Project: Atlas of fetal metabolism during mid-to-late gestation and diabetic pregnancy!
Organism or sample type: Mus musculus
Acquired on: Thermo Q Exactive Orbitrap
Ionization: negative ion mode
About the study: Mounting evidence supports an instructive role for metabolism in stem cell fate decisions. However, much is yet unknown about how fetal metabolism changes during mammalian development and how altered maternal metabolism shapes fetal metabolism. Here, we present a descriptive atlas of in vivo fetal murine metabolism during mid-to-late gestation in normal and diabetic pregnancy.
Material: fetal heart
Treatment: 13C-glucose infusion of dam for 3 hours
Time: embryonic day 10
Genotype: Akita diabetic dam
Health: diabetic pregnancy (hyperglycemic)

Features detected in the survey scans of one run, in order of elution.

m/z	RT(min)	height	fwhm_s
123.9946	7.45	2.2e5	19
163.9991	7.45	2.0e5	38
374.0370	7.45	1.7e5	29
183.0283	7.45	1.4e5	22
182.9881	7.45	1.3e5	22
432.1297	7.45	1.2e5	29
145.0420	7.45	9.1e4	9
232.0825	7.45	6.7e4	29
249.1250	7.45	6.6e4	16
123.0476	7.45	6.0e4	25
126.0392	7.45	5.3e4	16
95.9750	7.45	4.7e4	16
130.9302	7.45	4.5e4	73
184.9334	7.45	4.4e4	29
167.0651	7.45	3.8e4	29
156.1022	7.45	3.8e4	520
128.0067	7.45	3.7e4	19
158.1261	7.45	3.1e4	260
94.9695	7.45	2.9e4	22
171.0195	7.45	2.8e4	32
999.1105	7.50	1.6e5	16
190.0140	7.50	1.6e5	25
182.9554	7.50	1.2e5	185
145.0801	7.50	9.9e4	13
180.0296	7.50	8.6e4	57
145.1066	7.50	8.5e4	22
937.6033	7.50	7.8e4	13
167.9966	7.50	6.9e4	22
125.9644	7.50	6.2e4	19
811.5886	7.50	6.1e4	13
936.6037	7.50	5.4e4	13
331.1458	7.50	4.8e4	22
182.9974	7.50	4.8e4	112
207.9896	7.50	4.6e4	32
136.0394	7.50	4.2e4	63
185.0449	7.50	3.5e4	38
114.9570	7.50	2.8e4	506
288.0762	7.56	3.0e5	19
124.0155	7.56	2.3e5	26
146.0239	7.56	1.4e5	32
248.9169	7.56	8.2e4	16
250.0208	7.56	8.1e4	26
358.0818	7.56	7.0e4	26
106.9797	7.56	5.1e4	26
145.0841	7.56	4.3e4	19
232.0251	7.56	2.8e4	35
213.0781	7.56	2.4e4	294
282.0656	7.56	2.2e4	41
270.0658	7.61	3.3e5	26
123.9988	7.61	2.1e5	29
173.0449	7.61	1.3e5	44
146.0581	7.61	1.1e5	26
896.0784	7.61	6.6e4	29
596.0860	7.61	6.4e4	16
125.0345	7.61	5.9e4	23
197.9751	7.61	4.7e4	29
328.1356	7.61	3.7e4	16
349.0661	7.61	3.5e4	19
202.0720	7.61	3.4e4	45
334.1260	7.61	3.3e4	32
99.0441	7.61	2.7e4	41
73.5671	7.61	2.7e4	23
710.1399	7.61	2.6e4	19
540.0540	7.66	3.0e5	19
787.1176	7.66	2.6e5	23
646.0494	7.66	1.2e5	32
124.0279	7.66	1.1e5	19
73.5681	7.66	9.0e4	19
771.0646	7.66	7.9e4	29
395.0802	7.66	7.8e4	23
167.0430	7.66	6.5e4	32
721.1011	7.66	6.3e4	23
173.0350	7.66	5.8e4	22
170.0453	7.66	5.7e4	54
365.1359	7.66	5.5e4	23
253.0573	7.66	5.0e4	19
276.0857	7.66	4.9e4	16
846.1149	7.66	4.6e4	13
257.1034	7.66	4.4e4	19
771.1227	7.66	3.9e4	19
111.0190	7.66	3.7e4	60
77.0382	7.66	3.1e4	13
773.0589	7.66	2.7e4	22
91.0389	7.66	2.6e4	26
521.0342	7.72	1.9e5	35
311.1100	7.72	1.4e5	22
164.9617	7.72	9.5e4	19
912.1332	7.72	9.3e4	22
191.0557	7.72	8.7e4	57
241.0120	7.72	7.0e4	29
165.0739	7.72	5.8e4	26
121.0398	7.72	5.7e4	26
145.0859	7.72	4.9e4	16
188.1036	7.72	4.0e4	16
165.0476	7.72	3.9e4	22
148.0041	7.72	3.5e4	38
95.0239	7.72	3.0e4	19
216.0875	7.72	2.7e4	26
199.1083	7.72	2.5e4	16
94.9549	7.72	2.4e4	54
113.0346	7.77	2.5e5	26
279.0773	7.77	2.0e5	32
569.1874	7.77	1.8e5	16
266.0886	7.77	1.5e5	29
292.0592	7.77	1.2e5	22
471.1054	7.77	1.2e5	23
321.1305	7.77	1.1e5	26
391.1033	7.77	9.7e4	22
396.0189	7.77	8.1e4	35
256.0611	7.77	7.2e4	19
396.0062	7.77	6.1e4	35
361.0927	7.77	5.7e4	32
543.0164	7.77	5.0e4	16
411.9837	7.77	4.9e4	35
591.1387	7.77	4.8e4	16
446.1456	7.77	4.8e4	13
214.0143	7.77	4.7e4	23
401.9468	7.77	4.5e4	16
184.9521	7.77	3.5e4	22
444.1725	7.83	2.0e5	23
264.1093	7.83	1.4e5	26
343.0819	7.83	1.4e5	45
221.0769	7.83	8.3e4	19
418.1143	7.83	6.7e4	16
661.1047	7.83	6.6e4	13
236.0776	7.83	6.4e4	38
255.0093	7.83	6.3e4	26
418.0011	7.83	6.3e4	16
298.9722	7.83	6.0e4	26
299.9692	7.83	5.9e4	23
278.0432	7.83	5.7e4	13
536.0897	7.83	5.3e4	13
431.0914	7.83	4.5e4	38
342.0976	7.83	4.4e4	13
449.1082	7.83	4.1e4	35
441.1302	7.83	3.9e4	26
231.0047	7.83	2.4e4	32
433.0572	7.88	1.4e5	16
196.0282	7.88	1.2e5	25
388.0243	7.88	8.1e4	13
375.9503	7.88	7.6e4	16
137.0267	7.88	5.4e4	118
417.0954	7.88	5.2e4	13
284.0992	7.88	4.9e4	13
233.0204	7.88	3.0e4	54
194.9055	7.88	2.6e4	19
417.0615	7.88	2.5e4	13
434.1241	7.88	2.0e4	16
111.0078	7.93	2.6e5	19
324.0939	7.93	1.1e5	22
432.0883	7.93	9.9e4	13
96.9765	7.93	9.4e4	147
308.0424	7.93	8.9e4	15
217.0828	7.93	8.8e4	22
460.0260	7.93	7.6e4	13
326.1095	7.93	7.6e4	22
286.0475	7.93	7.2e4	13
628.1771	7.93	6.4e4	13
339.0634	7.93	5.9e4	13
181.0251	7.93	4.2e4	25
390.0346	7.93	3.4e4	13
184.9540	7.93	3.2e4	22
131.5018	7.93	2.8e4	15
207.0508	7.93	2.5e4	15
236.0234	7.93	2.5e4	22
307.0738	7.98	3.3e5	22
149.0550	7.98	2.7e5	10
307.1151	7.98	2.5e5	22
173.0085	7.98	2.3e5	22
293.0430	7.98	2.0e5	12
320.0113	7.98	1.9e5	15
271.0611	7.98	1.8e5	15
488.1624	7.98	1.2e5	18
182.8977	7.98	1.2e5	102
168.0239	7.98	1.0e5	18
294.0763	7.98	7.4e4	22
199.0372	7.98	7.2e4	25
302.0996	7.98	7.2e4	15
316.1152	7.98	7.1e4	83
193.0350	7.98	6.8e4	32
594.1414	7.98	6.7e4	12
446.0761	7.98	5.9e4	12
573.1281	7.98	5.9e4	12
290.0634	7.98	5.3e4	18
454.1270	7.98	5.0e4	19
168.0131	7.98	3.5e4	19
201.0401	7.98	3.2e4	54
249.1499	7.98	2.5e4	185
238.0391	7.98	2.2e4	16
294.0845	7.98	2.1e4	22
146.0935	8.04	2.5e5	22
204.0511	8.04	2.3e5	19
146.0685	8.04	1.7e5	15
144.0055	8.04	1.5e5	60
243.0625	8.04	9.0e4	22
455.0960	8.04	6.7e4	15
146.0312	8.04	6.4e4	19
302.0553	8.04	4.6e4	19
169.0304	8.04	4.6e4	25
297.0828	8.04	4.2e4	22
